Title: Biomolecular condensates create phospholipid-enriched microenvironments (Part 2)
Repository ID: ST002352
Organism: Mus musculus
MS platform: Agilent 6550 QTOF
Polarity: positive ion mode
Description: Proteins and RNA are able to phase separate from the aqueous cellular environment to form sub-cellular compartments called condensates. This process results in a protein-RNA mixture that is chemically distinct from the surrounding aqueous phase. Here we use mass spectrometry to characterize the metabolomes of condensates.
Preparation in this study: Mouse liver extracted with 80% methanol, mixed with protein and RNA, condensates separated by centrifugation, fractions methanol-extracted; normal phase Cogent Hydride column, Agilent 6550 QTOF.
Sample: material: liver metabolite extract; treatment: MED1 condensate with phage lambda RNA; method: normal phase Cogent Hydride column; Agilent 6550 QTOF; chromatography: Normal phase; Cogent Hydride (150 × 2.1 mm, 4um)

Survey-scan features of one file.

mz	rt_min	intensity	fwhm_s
432.2	1.50	8.5e4	10
212.2	1.50	4.8e4	8
386.3	1.50	4.7e4	6
416.2	1.50	4.2e4	10
387.2	1.52	8.4e5	6
404.2	1.52	3.5e5	7
445.3	1.52	6.7e4	11
480.3	1.52	6.5e4	4
412.4	1.52	5.1e4	7
533.3	1.52	5.0e4	4
409.3	1.52	3.8e4	6
105.1	1.52	3.6e4	8
267.1	1.52	3.5e4	12
337.3	1.54	3.1e5	7
334.3	1.54	9.0e4	8
348.3	1.54	7.7e4	5
448.4	1.54	6.6e4	4
319.3	1.54	5.2e4	6
368.3	1.55	2.2e5	10
366.3	1.55	9.3e4	10
370.3	1.57	4.1e5	6
350.3	1.57	1.5e5	10
400.3	1.57	1.1e5	6
384.3	1.57	6.7e4	10
297.2	1.57	5.8e4	7
311.3	1.57	4.4e4	14
395.4	1.57	4.1e4	10
195.1	1.57	3.9e4	4
325.3	1.57	3.8e4	13
239.2	1.57	3.7e4	10
97.1	1.57	3.6e4	19
401.3	1.57	3.4e4	6
298.3	1.57	3.4e4	7
428.4	1.57	3.4e4	10
372.3	1.59	2.3e5	5
256.2	1.59	1.3e5	5
394.3	1.59	1.2e5	6
492.4	1.59	5.7e4	4
255.2	1.59	5.6e4	13
283.2	1.59	5.1e4	9
420.3	1.59	4.6e4	4
341.3	1.59	4.6e4	61
283.3	1.59	4.5e4	8
377.3	1.59	4.2e4	6
402.3	1.59	3.9e4	11
314.3	1.59	3.4e4	9
341.3	1.60	4.0e4	17
228.2	1.62	1.2e6	7
444.3	1.62	1.5e5	5
386.3	1.62	1.4e5	10
382.0	1.62	1.1e5	22
384.0	1.62	4.4e4	14
286.2	1.62	4.0e4	9
355.0	1.62	3.9e4	9
258.2	1.62	3.4e4	6
254.2	1.64	8.1e4	10
272.2	1.64	7.6e4	11
401.2	1.64	5.1e4	6
283.1	1.64	5.0e4	9
256.2	1.64	4.6e4	12
438.4	1.65	2.7e5	5
214.2	1.65	1.6e5	6
59.1	1.65	9.5e4	10
437.4	1.65	7.4e4	5
251.0	1.67	5.0e5	10
181.0	1.67	1.6e5	4
654.3	1.67	8.6e4	13
424.4	1.67	6.3e4	4
359.3	1.67	4.1e4	7
279.1	1.67	3.8e4	5
239.1	1.67	3.4e4	4
488.4	1.69	2.7e5	4
453.4	1.69	9.0e4	3
510.4	1.69	6.1e4	3
258.2	1.69	4.1e4	13
200.2	1.69	3.5e4	4
526.4	1.70	4.0e5	4
570.5	1.70	3.0e5	3
532.4	1.70	2.5e5	3
516.2	1.70	9.1e4	5
468.4	1.70	8.0e4	3
288.2	1.70	6.3e4	5
540.4	1.70	4.6e4	3
440.4	1.70	4.1e4	3
533.3	1.72	1.8e6	4
480.3	1.72	1.3e6	4
315.1	1.72	6.9e5	5
498.3	1.72	6.8e5	4
516.3	1.72	4.9e5	4
462.3	1.72	2.6e5	4
554.3	1.72	2.1e5	4
264.1	1.72	1.1e5	31
514.3	1.72	1.1e5	3
531.3	1.72	1.0e5	3
466.2	1.72	8.3e4	3
590.2	1.72	7.2e4	3
728.6	1.72	5.8e4	4
496.3	1.72	4.9e4	4
292.1	1.74	3.9e5	50
620.4	1.74	7.9e4	5
614.5	1.75	1.8e5	6
329.1	1.75	1.3e5	12
808.4	1.75	9.4e4	6
59.1	1.75	8.0e4	13
174.1	1.75	4.5e4	18
307.1	1.77	9.2e6	17
345.1	1.77	6.1e4	11
257.2	1.77	5.2e4	8
600.5	1.78	4.3e4	7
772.6	1.80	1.0e5	5
664.5	1.80	8.4e4	5
658.5	1.82	1.8e5	7
744.6	1.85	3.7e4	4
331.1	1.89	3.6e5	139
816.6	1.90	4.8e4	9
255.2	1.92	5.9e4	53
213.2	1.92	4.2e4	52
89.1	1.95	1.9e5	48
241.2	1.97	7.3e4	27
419.1	1.97	4.0e4	37
255.2	1.98	7.0e4	61
285.2	1.98	5.8e4	107
297.3	1.98	5.3e4	122
201.1	2.00	1.3e5	73
243.2	2.00	3.8e4	125
301.2	2.00	3.6e4	50
269.2	2.02	7.3e4	20
702.5	2.02	5.2e4	20
227.2	2.03	6.1e4	31
297.2	2.03	5.5e4	121
283.3	2.03	5.4e4	128
325.3	2.03	3.8e4	49
299.3	2.07	5.7e4	45
257.2	2.07	4.4e4	125
327.3	2.07	3.7e4	121
315.3	2.07	3.6e4	41
313.3	2.08	5.9e4	60
227.2	2.08	5.5e4	46
271.2	2.08	5.1e4	115
272.2	2.08	3.7e4	10
241.2	2.10	7.2e4	29
269.2	2.10	6.9e4	4
327.3	2.12	4.7e4	118
213.2	2.13	4.9e4	104
311.3	2.15	4.2e4	101
269.2	2.17	7.5e4	84
114.1	2.20	5.3e4	19
244.2	2.27	2.2e5	22
230.2	2.35	5.0e4	55
245.2	2.35	3.5e4	12
746.6	2.36	3.7e4	18
250.1	2.40	9.0e5	23
609.1	2.40	5.3e4	100
212.2	2.40	5.3e4	38
901.2	2.50	6.7e4	115
537.3	2.58	8.3e4	18
373.0	2.63	9.5e4	16
123.1	2.65	9.1e6	19
759.4	2.65	3.8e4	18
353.2	2.69	5.5e4	123
298.1	2.75	2.6e5	25
227.2	2.75	5.5e4	20
213.2	2.76	5.0e4	67
241.2	2.78	7.4e4	100
325.3	2.78	3.5e4	69
255.2	2.83	7.0e4	61
121.1	2.83	3.9e4	94
315.3	2.83	3.4e4	18
142.0	2.84	5.2e4	16
301.2	2.84	3.5e4	34
158.1	2.89	4.2e4	13
176.1	2.93	5.4e4	12
255.2	2.98	6.4e4	55
638.1	3.03	5.7e4	121
61.0	3.09	2.2e5	20
195.1	3.11	1.3e5	16
931.2	3.11	3.5e4	52
930.2	3.17	9.2e4	49
89.1	3.34	1.7e5	69
139.1	3.34	4.2e4	19
153.0	3.54	4.0e4	21
239.2	3.72	1.1e5	17
137.0	3.74	1.3e6	20
269.1	3.75	2.8e5	22
537.2	3.75	1.3e5	16
192.1	3.95	1.0e5	21
346.1	3.95	1.0e5	21
268.1	3.97	2.6e5	17
296.1	4.04	7.1e4	289
293.1	4.08	2.3e7	453
251.0	4.08	8.0e4	24
153.1	4.08	7.9e4	16
317.1	4.08	7.5e4	39
160.1	4.10	3.5e5	291
346.0	4.10	1.0e5	34
300.2	4.45	8.1e4	20
283.2	4.45	5.5e4	22
189.1	4.50	1.8e5	152
284.1	4.60	3.9e4	24
227.2	4.70	6.9e4	25
